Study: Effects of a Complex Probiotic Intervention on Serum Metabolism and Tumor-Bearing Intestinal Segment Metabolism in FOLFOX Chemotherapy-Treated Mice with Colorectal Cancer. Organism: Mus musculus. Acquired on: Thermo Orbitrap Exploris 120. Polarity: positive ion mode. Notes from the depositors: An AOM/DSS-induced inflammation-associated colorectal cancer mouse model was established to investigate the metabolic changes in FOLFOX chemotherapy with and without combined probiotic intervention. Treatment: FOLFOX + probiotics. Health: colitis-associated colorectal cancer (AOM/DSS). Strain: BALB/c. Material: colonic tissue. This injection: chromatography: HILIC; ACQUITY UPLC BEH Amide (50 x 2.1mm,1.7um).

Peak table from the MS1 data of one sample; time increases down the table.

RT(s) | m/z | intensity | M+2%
235 | 403.230 | 4.3e5 | -
235 | 282.035 | 4.1e5 | -
235 | 70.065 | 3.8e5 | -
235 | 203.150 | 3.7e5 | -
235 | 346.677 | 3.4e5 | -
235 | 346.208 | 3.1e5 | -
235 | 272.975 | 3.0e5 | -
235 | 275.135 | 2.9e5 | -
235 | 241.129 | 2.0e6 | -
235 | 262.103 | 1.3e6 | -
235 | 243.109 | 1.0e6 | -
235 | 474.268 | 8.5e5 | -
235 | 284.085 | 7.4e5 | -
235 | 221.077 | 6.0e5 | -
235 | 377.202 | 4.5e5 | -
235 | 527.158 | 4.2e5 | -
235 | 334.172 | 4.0e5 | -
235 | 205.118 | 3.4e5 | -
235 | 300.059 | 2.8e5 | -
236 | 290.207 | 2.4e6 | -
236 | 417.209 | 1.6e6 | -
236 | 342.166 | 1.3e6 | -
236 | 249.119 | 1.1e6 | -
236 | 355.092 | 1.0e6 | -
236 | 545.286 | 9.1e5 | -
236 | 177.033 | 8.5e5 | -
236 | 331.111 | 6.8e5 | -
236 | 530.305 | 6.5e5 | -
236 | 343.234 | 6.4e5 | -
236 | 309.129 | 5.8e5 | -
236 | 272.124 | 5.4e5 | -
236 | 369.007 | 5.1e5 | -
236 | 377.074 | 4.4e5 | -
236 | 322.070 | 4.0e5 | -
236 | 520.803 | 4.0e5 | -
236 | 367.065 | 3.4e5 | -
236 | 361.058 | 3.4e5 | -
236 | 275.124 | 3.1e5 | -
236 | 562.155 | 3.0e5 | -
236 | 204.098 | 2.9e5 | -
236 | 347.025 | 2.8e5 | -
236 | 384.981 | 2.6e5 | -
236 | 462.231 | 2.6e5 | -
237 | 447.220 | 3.1e6 | -
237 | 300.155 | 1.8e6 | -
237 | 343.209 | 1.7e6 | -
237 | 306.075 | 1.7e6 | -
237 | 286.140 | 1.3e6 | -
237 | 289.187 | 1.3e6 | -
237 | 391.194 | 1.1e6 | -
237 | 345.084 | 1.0e6 | -
237 | 271.104 | 8.8e5 | -
237 | 349.100 | 8.1e5 | -
237 | 122.081 | 6.8e5 | -
237 | 404.250 | 3.6e5 | -
237 | 386.240 | 3.5e5 | -
237 | 414.246 | 3.0e5 | -
237 | 323.102 | 2.8e5 | -
237 | 302.985 | 2.8e5 | -
237 | 351.097 | 2.8e5 | -
238 | 430.704 | 3.1e6 | -
238 | 262.177 | 2.4e6 | -
238 | 367.198 | 1.0e6 | -
238 | 373.220 | 8.7e5 | -
238 | 280.139 | 8.5e5 | -
238 | 303.130 | 7.5e5 | -
238 | 302.135 | 7.3e5 | -
238 | 418.241 | 5.9e5 | -
238 | 227.065 | 5.5e5 | -
238 | 402.210 | 5.3e5 | -
238 | 341.182 | 5.2e5 | -
238 | 427.205 | 4.8e5 | -
238 | 306.051 | 4.3e5 | -
238 | 227.114 | 3.9e5 | -
238 | 411.224 | 3.0e5 | -
238 | 411.745 | 2.9e5 | -
238 | 350.184 | 2.7e5 | -
238 | 308.091 | 2.9e6 | -
238 | 229.118 | 2.9e6 | -
238 | 246.145 | 2.7e6 | -
238 | 274.103 | 2.2e6 | -
238 | 306.130 | 1.5e6 | -
238 | 245.124 | 1.0e6 | -
238 | 188.055 | 8.6e5 | -
238 | 247.094 | 6.4e5 | -
238 | 591.276 | 5.7e5 | -
238 | 244.093 | 5.6e5 | -
238 | 288.130 | 4.8e5 | -
238 | 248.088 | 4.7e5 | -
238 | 282.118 | 3.0e5 | -
239 | 144.982 | 1.3e6 | -
240 | 248.022 | 2.5e6 | -
240 | 133.028 | 1.6e6 | -
240 | 363.016 | 1.5e6 | -
240 | 593.004 | 1.3e6 | -
240 | 707.998 | 1.2e6 | -
240 | 478.010 | 1.2e6 | -
240 | 230.995 | 8.9e5 | -
241 | 565.138 | 5.5e5 | -
241 | 137.983 | 5.1e5 | -
241 | 138.055 | 2.7e5 | -
242 | 204.087 | 2.9e6 | -
242 | 608.089 | 1.3e6 | -
242 | 186.076 | 1.0e6 | -
242 | 412.113 | 5.9e5 | -
242 | 473.120 | 5.7e5 | -
242 | 630.071 | 4.1e5 | -
242 | 191.066 | 3.7e5 | -
242 | 363.105 | 3.4e5 | -
242 | 264.040 | 3.0e5 | -
243 | 130.050 | 3.3e6 | -
243 | 235.092 | 2.9e6 | -
243 | 293.098 | 1.9e6 | -
243 | 226.084 | 1.3e6 | -
243 | 229.118 | 1.3e6 | -
243 | 142.938 | 1.0e6 | -
243 | 262.888 | 6.5e5 | -
243 | 381.115 | 6.2e5 | -
243 | 278.862 | 5.5e5 | -
243 | 158.912 | 5.1e5 | -
243 | 341.182 | 4.4e5 | -
243 | 472.290 | 3.9e5 | -
243 | 298.101 | 3.8e5 | -
243 | 336.088 | 3.4e5 | -
243 | 116.070 | 2.3e6 | -
243 | 174.087 | 1.9e6 | -
243 | 278.160 | 1.3e6 | -
243 | 120.065 | 1.2e6 | -
243 | 154.074 | 1.2e6 | -
243 | 280.139 | 9.9e5 | -
243 | 418.205 | 9.8e5 | -
243 | 133.061 | 9.3e5 | -
243 | 300.203 | 8.6e5 | -
243 | 433.205 | 7.1e5 | -
243 | 84.044 | 7.1e5 | -
243 | 177.123 | 5.0e5 | -
243 | 404.168 | 4.9e5 | -
243 | 504.242 | 4.2e5 | -
243 | 282.118 | 4.1e5 | -
243 | 70.065 | 3.9e5 | -
243 | 166.086 | 3.7e5 | -
243 | 272.088 | 3.4e5 | -
243 | 312.111 | 3.0e5 | -
243 | 879.419 | 2.9e5 | -
243 | 299.682 | 2.7e5 | -
243 | 164.920 | 2.6e5 | -
244 | 430.193 | 2.0e6 | -
244 | 414.246 | 1.9e6 | -
244 | 276.192 | 1.4e6 | -
244 | 397.208 | 8.0e5 | -
244 | 1008.010 | 7.5e5 | -
244 | 203.103 | 6.3e5 | -
244 | 261.119 | 6.0e5 | -
244 | 411.745 | 5.7e5 | -
244 | 104.070 | 5.0e5 | -
244 | 488.235 | 4.8e5 | -
244 | 221.113 | 4.1e5 | -
244 | 332.156 | 3.9e5 | -
244 | 176.103 | 3.6e5 | -
244 | 397.165 | 3.3e5 | -
244 | 102.055 | 3.1e5 | -
244 | 371.240 | 3.0e5 | -
244 | 286.661 | 2.8e5 | -
245 | 292.114 | 3.0e6 | -
245 | 241.031 | 1.9e6 | -
245 | 246.156 | 1.7e6 | -
245 | 289.162 | 1.5e6 | -
245 | 335.074 | 1.5e6 | -
245 | 359.204 | 1.2e6 | -
245 | 359.156 | 1.1e6 | -
245 | 390.198 | 9.0e5 | -
245 | 319.198 | 7.6e5 | -
245 | 262.151 | 7.5e5 | -
245 | 285.119 | 7.2e5 | -
245 | 432.222 | 6.7e5 | -
245 | 91.050 | 5.7e5 | -
245 | 387.199 | 5.0e5 | -
245 | 388.231 | 4.8e5 | -
245 | 351.159 | 4.7e5 | -
245 | 126.102 | 4.3e5 | -
245 | 329.157 | 4.1e5 | -
245 | 415.194 | 3.6e5 | -
245 | 615.359 | 3.6e5 | -
245 | 327.166 | 3.5e5 | -
245 | 373.220 | 3.4e5 | -
245 | 426.048 | 3.1e5 | -
245 | 370.052 | 2.9e5 | -
245 | 271.104 | 2.8e5 | -
245 | 594.300 | 2.6e5 | -
245 | 346.041 | 3.3e6 | -
245 | 170.092 | 3.2e6 | -
245 | 112.087 | 1.8e6 | -
245 | 416.251 | 9.9e5 | -
245 | 362.015 | 9.4e5 | -
245 | 247.129 | 6.8e5 | -
245 | 490.948 | 6.0e5 | -
245 | 418.242 | 4.6e5 | -
245 | 368.023 | 4.5e5 | -
245 | 430.241 | 3.8e5 | -
245 | 375.187 | 3.7e5 | -
245 | 336.140 | 3.5e5 | -
245 | 150.058 | 3.5e5 | -
245 | 214.969 | 3.2e5 | -
245 | 647.112 | 3.2e5 | -
245 | 213.098 | 2.9e5 | -
245 | 446.261 | 2.8e5 | -
246 | 112.050 | 1.6e6 | -
246 | 319.114 | 1.2e6 | -
246 | 333.141 | 6.0e5 | -
246 | 398.203 | 4.8e5 | -
246 | 432.702 | 3.7e5 | -
246 | 447.256 | 3.3e5 | -
246 | 383.997 | 2.6e5 | -
247 | 250.645 | 2.8e6 | -
247 | 416.226 | 1.1e6 | -
247 | 315.203 | 1.1e6 | -
247 | 361.183 | 8.6e5 | -
247 | 633.332 | 8.0e5 | -
247 | 618.312 | 6.2e5 | -
247 | 305.098 | 6.0e5 | -
247 | 460.252 | 5.7e5 | -
247 | 428.262 | 5.1e5 | -
247 | 500.283 | 4.9e5 | -
247 | 333.188 | 3.7e5 | -
247 | 492.242 | 3.1e5 | -
247 | 714.379 | 3.0e5 | -
247 | 265.049 | 2.7e5 | -
247 | 289.114 | 2.6e5 | -
247 | 180.088 | 3.0e6 | -
247 | 246.108 | 1.4e6 | -
247 | 673.352 | 6.0e5 | -
247 | 322.124 | 5.8e5 | -
247 | 248.160 | 5.3e5 | -
247 | 626.308 | 5.3e5 | -
247 | 391.194 | 4.6e5 | -
247 | 500.314 | 4.3e5 | -
247 | 347.168 | 4.0e5 | -
247 | 360.224 | 3.4e5 | -
248 | 475.263 | 2.6e6 | -
248 | 345.213 | 1.8e6 | -
248 | 568.140 | 1.5e6 | 8
248 | 289.187 | 1.5e6 | -
248 | 212.043 | 1.2e6 | -
248 | 238.135 | 1.1e6 | -
248 | 233.113 | 5.5e5 | -
248 | 274.990 | 4.8e5 | -
248 | 273.119 | 3.6e5 | -
248 | 550.128 | 3.0e5 | -
248 | 229.129 | 3.0e5 | -
248 | 590.121 | 2.6e5 | -
249 | 315.080 | 3.2e6 | -
249 | 563.230 | 2.1e6 | -
249 | 313.064 | 2.0e6 | -
249 | 546.203 | 1.7e6 | -
249 | 584.159 | 1.7e6 | -
249 | 291.082 | 1.6e6 | -
249 | 329.038 | 1.3e6 | -
249 | 293.098 | 9.7e5 | -
249 | 375.199 | 7.5e5 | -
249 | 495.778 | 4.9e5 | -
249 | 143.081 | 4.2e5 | -
249 | 574.320 | 4.1e5 | -
249 | 159.168 | 3.4e5 | -
249 | 290.964 | 3.0e5 | -
249 | 487.288 | 2.8e5 | -
249 | 234.145 | 1.2e6 | -
249 | 364.065 | 1.2e6 | -
249 | 386.750 | 4.5e5 | -
249 | 511.097 | 4.4e5 | -
249 | 330.854 | 3.9e5 | -
249 | 152.057 | 3.9e5 | -
249 | 270.169 | 3.2e5 | -
250 | 339.097 | 1.7e6 | -
250 | 188.176 | 1.3e6 | -
250 | 361.079 | 1.2e6 | -
250 | 404.226 | 9.3e5 | -
250 | 345.071 | 8.5e5 | -
250 | 342.166 | 5.4e5 | -
250 | 420.163 | 5.3e5 | -
250 | 405.210 | 4.5e5 | -
250 | 377.053 | 4.3e5 | -
250 | 182.058 | 4.1e5 | -
250 | 488.283 | 4.1e5 | -
250 | 238.038 | 3.4e5 | -
250 | 363.082 | 2.7e5 | -
250 | 490.226 | 2.6e5 | -
251 | 232.140 | 3.3e6 | -
251 | 247.094 | 3.0e6 | -
251 | 303.178 | 1.5e6 | -
251 | 447.068 | 1.1e6 | -
251 | 204.087 | 8.1e5 | -
251 | 174.135 | 6.5e5 | -
251 | 476.247 | 2.1e6 | -
251 | 374.215 | 1.9e6 | -
251 | 654.097 | 1.6e6 | -
251 | 343.234 | 1.0e6 | -
251 | 544.284 | 7.0e5 | 30
251 | 428.176 | 5.8e5 | -
251 | 323.169 | 3.8e5 | -
251 | 614.849 | 3.2e5 | -
251 | 459.756 | 2.7e5 | -
251 | 415.207 | 2.6e5 | -
252 | 349.055 | 2.9e6 | -
252 | 417.246 | 1.0e6 | -
252 | 356.076 | 8.7e5 | -
252 | 386.240 | 8.6e5 | -
252 | 357.225 | 6.5e5 | -
252 | 333.177 | 4.6e5 | -
252 | 348.140 | 3.8e5 | -
252 | 450.159 | 3.4e5 | -
252 | 378.058 | 2.6e5 | -
253 | 331.198 | 1.2e6 | -
253 | 371.037 | 1.0e6 | -
253 | 532.285 | 5.3e5 | -
253 | 137.046 | 5.1e5 | -
253 | 140.002 | 4.7e5 | -
253 | 390.198 | 4.0e5 | -
253 | 712.050 | 3.7e5 | -
253 | 387.011 | 3.6e5 | -
253 | 360.199 | 3.3e5 | -
253 | 445.252 | 3.1e5 | -
253 | 386.216 | 3.0e5 | -
253 | 284.053 | 2.5e6 | -
253 | 259.093 | 1.8e6 | -
253 | 275.171 | 1.7e6 | -
253 | 375.199 | 1.6e6 | -
253 | 262.140 | 1.6e6 | -
253 | 324.046 | 1.1e6 | -
253 | 110.071 | 1.0e6 | -
253 | 302.064 | 9.6e5 | -
253 | 308.102 | 8.3e5 | -
253 | 531.293 | 5.3e5 | -
253 | 377.178 | 5.0e5 | -
253 | 427.095 | 4.6e5 | -
253 | 407.229 | 4.1e5 | -
253 | 340.020 | 3.5e5 | -
253 | 627.176 | 3.4e5 | -
253 | 372.224 | 3.3e5 | -
253 | 575.997 | 2.9e5 | -
253 | 863.492 | 2.7e5 | -
253 | 146.165 | 2.6e5 | -
254 | 165.051 | 8.7e5 | -
254 | 361.183 | 8.3e5 | -
254 | 619.269 | 7.8e5 | -
254 | 400.230 | 5.3e5 | -
254 | 402.235 | 5.2e5 | -
254 | 89.107 | 4.9e5 | -
254 | 305.182 | 3.6e5 | -
255 | 263.087 | 1.6e6 | -
255 | 289.162 | 1.2e6 | -
255 | 539.294 | 7.8e5 | -
255 | 390.210 | 5.0e5 | -
255 | 315.172 | 3.8e5 | -
255 | 503.258 | 3.2e5 | -
255 | 490.251 | 3.1e5 | -
255 | 360.140 | 2.8e5 | -
255 | 346.208 | 2.5e6 | -
255 | 653.112 | 1.7e6 | -
255 | 374.156 | 8.9e5 | -
255 | 245.077 | 8.1e5 | -
255 | 506.099 | 7.6e5 | -
255 | 474.267 | 7.5e5 | -
255 | 397.256 | 7.2e5 | -
255 | 432.222 | 6.2e5 | -
255 | 951.468 | 5.4e5 | -
255 | 376.219 | 5.0e5 | -
255 | 445.158 | 3.2e5 | -
255 | 783.362 | 3.0e5 | -
256 | 272.172 | 2.8e6 | -
256 | 299.085 | 1.9e6 | -
256 | 315.059 | 7.3e5 | -
256 | 249.072 | 6.1e5 | -
256 | 418.230 | 5.9e5 | -
256 | 140.093 | 4.7e5 | -
256 | 260.076 | 4.2e5 | -
256 | 471.268 | 3.4e5 | -
256 | 258.144 | 3.4e5 | -
256 | 319.161 | 2.8e5 | -
256 | 570.325 | 2.6e5 | -
257 | 428.037 | 2.9e6 | -
257 | 690.354 | 8.5e5 | -
257 | 314.121 | 7.2e5 | -
257 | 334.124 | 6.3e5 | -
257 | 450.019 | 5.4e5 | -
257 | 487.255 | 4.1e5 | -
257 | 246.181 | 4.0e5 | -
257 | 345.680 | 3.8e5 | -
257 | 340.081 | 2.7e5 | -
257 | 403.229 | 2.7e5 | -
258 | 122.081 | 9.1e5 | -
258 | 223.075 | 8.7e5 | -
258 | 347.193 | 7.6e5 | -
258 | 181.028 | 3.8e5 | -
258 | 234.087 | 2.6e5 | -
258 | 324.059 | 2.0e6 | -
258 | 480.280 | 1.3e6 | -
258 | 346.041 | 6.1e5 | -
258 | 200.953 | 3.7e5 | -
258 | 422.766 | 3.5e5 | -
258 | 364.134 | 3.0e5 | -
